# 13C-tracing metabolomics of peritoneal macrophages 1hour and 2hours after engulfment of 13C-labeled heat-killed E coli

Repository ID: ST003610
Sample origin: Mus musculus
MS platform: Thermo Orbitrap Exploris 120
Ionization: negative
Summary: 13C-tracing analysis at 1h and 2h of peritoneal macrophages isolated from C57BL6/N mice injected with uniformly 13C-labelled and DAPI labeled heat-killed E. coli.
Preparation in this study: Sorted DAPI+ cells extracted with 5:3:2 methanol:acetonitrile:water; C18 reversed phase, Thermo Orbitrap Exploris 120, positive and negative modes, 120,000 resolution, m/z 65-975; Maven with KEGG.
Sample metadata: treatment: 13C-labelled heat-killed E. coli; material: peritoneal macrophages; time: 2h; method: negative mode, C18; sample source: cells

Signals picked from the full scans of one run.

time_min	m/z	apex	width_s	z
1.98	361.242	1.1e5	5	-
1.98	454.353	9.7e4	1	-
1.98	341.180	8.6e4	3	-
1.98	393.172	7.1e5	3	1
1.98	401.302	5.5e5	2	-
1.98	637.360	4.6e5	2	1
1.98	583.325	1.5e5	1	-
1.98	269.176	1.5e5	4	-
1.98	327.218	1.4e5	6	-
1.99	709.366	5.5e5	2	1
1.99	673.358	5.0e5	1	1
1.99	383.143	5.0e5	2	-
1.99	387.287	3.4e5	2	-
1.99	183.013	3.3e5	2	-
1.99	81.296	2.9e5	1	-
1.99	385.140	2.3e5	2	-
1.99	333.172	2.1e5	3	2
1.99	387.239	1.1e5	2	-
1.99	202.082	9.8e4	3	-
1.99	470.286	9.4e4	1	-
1.99	343.177	8.7e4	4	-
1.99	331.249	7.8e4	3	-
1.99	227.165	6.9e5	4	1
1.99	609.214	4.4e5	1	1
1.99	963.407	2.9e5	1	1
1.99	295.175	2.1e5	2	-
1.99	423.115	1.1e5	2	-
2.00	559.304	6.8e5	1	-
2.00	229.181	6.7e5	2	1
2.00	323.190	6.1e5	1	-
2.00	371.084	1.7e5	11	-
2.00	375.272	1.2e5	7	-
2.00	389.287	1.1e5	7	-
2.00	457.211	1.0e5	2	-
2.00	344.174	1.0e5	2	-
2.00	431.177	1.0e5	6	-
2.00	389.180	9.4e4	2	-
2.00	513.238	9.0e4	2	-
2.00	243.124	7.6e4	2	-
2.00	329.233	4.0e5	2	-
2.00	405.268	2.7e5	17	-
2.00	375.309	2.5e5	2	-
2.00	281.249	9.0e4	4	-
2.00	418.344	8.7e4	3	-
2.00	138.890	7.9e4	2	-
2.00	93.824	7.2e4	7	-
2.01	485.279	3.9e5	1	1
2.01	679.371	1.8e5	2	-
2.01	97.328	1.7e5	3	-
2.01	535.304	1.5e5	2	-
2.01	297.047	1.4e5	1	-
2.01	392.292	1.3e5	5	-
2.01	346.189	1.2e5	3	-
2.01	503.108	1.1e5	11	-
2.01	183.103	8.1e4	2	-
2.01	723.382	4.1e5	2	1
2.01	215.051	1.9e5	2	-
2.01	529.305	1.7e5	1	-
2.01	289.054	1.7e5	2	-
2.01	132.868	1.4e5	15	-
2.01	421.203	1.4e5	2	-
2.01	904.468	1.1e5	2	-
2.01	669.496	1.0e5	2	-
2.02	679.407	5.4e5	1	1
2.02	407.187	5.1e5	2	1
2.02	665.392	4.4e5	1	1
2.02	84.800	1.9e5	2	-
2.02	687.374	1.8e5	1	-
2.02	399.155	1.8e5	2	-
2.02	701.389	1.7e5	1	-
2.02	699.245	1.6e5	1	-
2.02	424.177	1.2e5	2	-
2.02	366.087	1.0e5	3	-
2.02	435.242	1.0e5	5	-
2.02	747.473	6.8e5	2	1
2.02	403.195	6.1e5	2	1
2.02	397.158	4.9e5	2	-
2.02	389.292	4.7e5	5	-
2.02	305.067	3.6e5	3	-
2.02	341.044	3.6e5	4	-
2.02	271.192	3.3e5	2	-
2.02	367.231	2.7e5	2	-
2.02	473.403	2.7e5	2	-
2.02	125.900	7.5e4	2	-
2.02	411.242	1.8e5	1	-
2.02	431.105	7.5e4	4	-
2.03	305.176	3.8e5	4	-
2.03	160.936	2.3e5	8	-
2.03	299.186	2.2e5	2	-
2.03	161.022	2.0e5	5	-
2.03	832.607	1.5e5	8	-
2.03	497.168	9.9e4	2	-
2.03	467.276	8.7e4	3	-
2.03	435.252	8.4e4	3	-
2.03	381.247	3.7e5	2	-
2.03	237.150	3.6e5	2	-
2.03	284.268	1.4e5	7	-
2.03	285.171	1.0e5	2	-
2.03	585.328	8.6e4	1	-
2.04	229.145	2.2e5	3	-
